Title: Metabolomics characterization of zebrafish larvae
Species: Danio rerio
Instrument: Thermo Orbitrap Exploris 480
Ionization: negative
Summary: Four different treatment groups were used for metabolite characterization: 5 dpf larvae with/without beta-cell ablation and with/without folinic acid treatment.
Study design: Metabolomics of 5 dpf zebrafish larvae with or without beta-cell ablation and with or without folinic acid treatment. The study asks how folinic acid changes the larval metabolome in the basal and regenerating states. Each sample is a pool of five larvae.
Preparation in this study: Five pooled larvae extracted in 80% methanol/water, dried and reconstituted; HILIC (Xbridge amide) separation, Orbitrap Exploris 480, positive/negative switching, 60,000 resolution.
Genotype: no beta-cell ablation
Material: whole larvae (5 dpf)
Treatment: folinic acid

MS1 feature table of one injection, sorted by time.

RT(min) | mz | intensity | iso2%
2.29 | 270.179 | 6.2e4 | -
2.31 | 157.123 | 5.2e5 | -
2.31 | 197.118 | 4.9e5 | -
2.31 | 79.030 | 4.8e5 | -
2.31 | 292.123 | 4.6e5 | -
2.31 | 227.165 | 4.1e5 | -
2.31 | 183.103 | 3.6e5 | -
2.31 | 110.976 | 2.9e5 | -
2.31 | 193.087 | 2.1e5 | -
2.31 | 191.108 | 2.0e5 | -
2.31 | 138.020 | 1.6e5 | -
2.31 | 257.212 | 1.2e5 | -
2.31 | 315.058 | 1.1e5 | -
2.31 | 151.113 | 1.1e5 | -
2.31 | 197.061 | 8.4e4 | -
2.31 | 167.108 | 7.9e4 | -
2.31 | 199.018 | 7.5e4 | -
2.31 | 315.127 | 6.2e4 | -
2.31 | 152.035 | 6.0e4 | -
2.32 | 283.109 | 5.0e5 | -
2.32 | 211.098 | 4.0e5 | -
2.32 | 373.045 | 3.2e5 | -
2.32 | 403.234 | 2.9e5 | -
2.32 | 146.966 | 1.5e5 | -
2.32 | 195.103 | 1.3e5 | -
2.32 | 209.118 | 1.1e5 | -
2.32 | 315.012 | 8.9e4 | -
2.32 | 201.150 | 7.5e4 | -
2.32 | 454.052 | 7.3e4 | -
2.32 | 352.177 | 6.5e4 | -
2.32 | 251.071 | 5.9e4 | -
2.32 | 371.244 | 5.1e4 | -
2.33 | 254.049 | 5.6e5 | -
2.33 | 241.145 | 4.1e5 | -
2.33 | 428.184 | 3.8e5 | -
2.33 | 253.087 | 2.5e5 | -
2.33 | 332.038 | 2.3e5 | -
2.33 | 347.996 | 2.0e5 | -
2.33 | 243.197 | 1.9e5 | -
2.33 | 448.174 | 1.6e5 | -
2.33 | 155.071 | 1.1e5 | -
2.33 | 94.005 | 1.1e5 | -
2.33 | 248.166 | 1.1e5 | -
2.33 | 299.223 | 9.6e4 | -
2.33 | 483.273 | 6.2e4 | -
2.33 | 517.283 | 5.4e4 | -
2.34 | 97.612 | 1.2e5 | -
2.34 | 188.952 | 1.0e5 | -
2.34 | 149.024 | 1.0e5 | -
2.34 | 221.118 | 8.4e4 | -
2.34 | 444.206 | 8.0e4 | -
2.34 | 97.723 | 6.9e4 | -
2.34 | 316.140 | 6.0e4 | -
2.34 | 226.145 | 5.1e4 | -
2.35 | 182.046 | 1.5e5 | -
2.35 | 243.087 | 8.9e4 | -
2.36 | 330.138 | 1.2e5 | -
2.36 | 210.158 | 8.4e4 | -
2.37 | 328.043 | 4.4e5 | -
2.37 | 444.188 | 3.7e5 | -
2.37 | 290.107 | 3.6e5 | -
2.37 | 755.607 | 3.2e5 | -
2.37 | 852.482 | 3.2e5 | -
2.37 | 192.067 | 2.5e5 | -
2.37 | 263.023 | 2.2e5 | -
2.37 | 249.088 | 2.1e5 | -
2.37 | 336.149 | 2.1e5 | -
2.37 | 169.087 | 2.0e5 | -
2.37 | 785.638 | 1.8e5 | -
2.37 | 97.612 | 1.5e5 | -
2.37 | 431.184 | 1.3e5 | -
2.37 | 315.254 | 8.6e4 | -
2.37 | 401.218 | 8.3e4 | -
2.37 | 158.994 | 8.3e4 | -
2.37 | 452.214 | 8.2e4 | -
2.37 | 332.117 | 7.8e4 | -
2.37 | 390.196 | 7.7e4 | -
2.37 | 280.122 | 7.6e4 | -
2.37 | 243.124 | 7.1e4 | -
2.37 | 475.234 | 7.0e4 | -
2.37 | 147.019 | 6.7e4 | -
2.37 | 199.098 | 6.6e4 | -
2.37 | 337.250 | 6.4e4 | -
2.37 | 745.503 | 5.2e4 | -
2.39 | 220.065 | 5.3e5 | -
2.39 | 300.055 | 4.2e5 | -
2.39 | 255.160 | 4.1e5 | -
2.39 | 269.249 | 2.6e5 | -
2.39 | 172.958 | 2.6e5 | -
2.39 | 199.134 | 2.3e5 | -
2.39 | 178.051 | 2.2e5 | -
2.39 | 307.264 | 1.4e5 | -
2.39 | 719.465 | 1.4e5 | -
2.39 | 754.604 | 1.3e5 | -
2.39 | 225.008 | 1.2e5 | -
2.39 | 678.297 | 1.1e5 | -
2.39 | 784.633 | 1.0e5 | -
2.39 | 795.517 | 9.7e4 | -
2.39 | 186.544 | 9.7e4 | -
2.39 | 249.023 | 9.1e4 | -
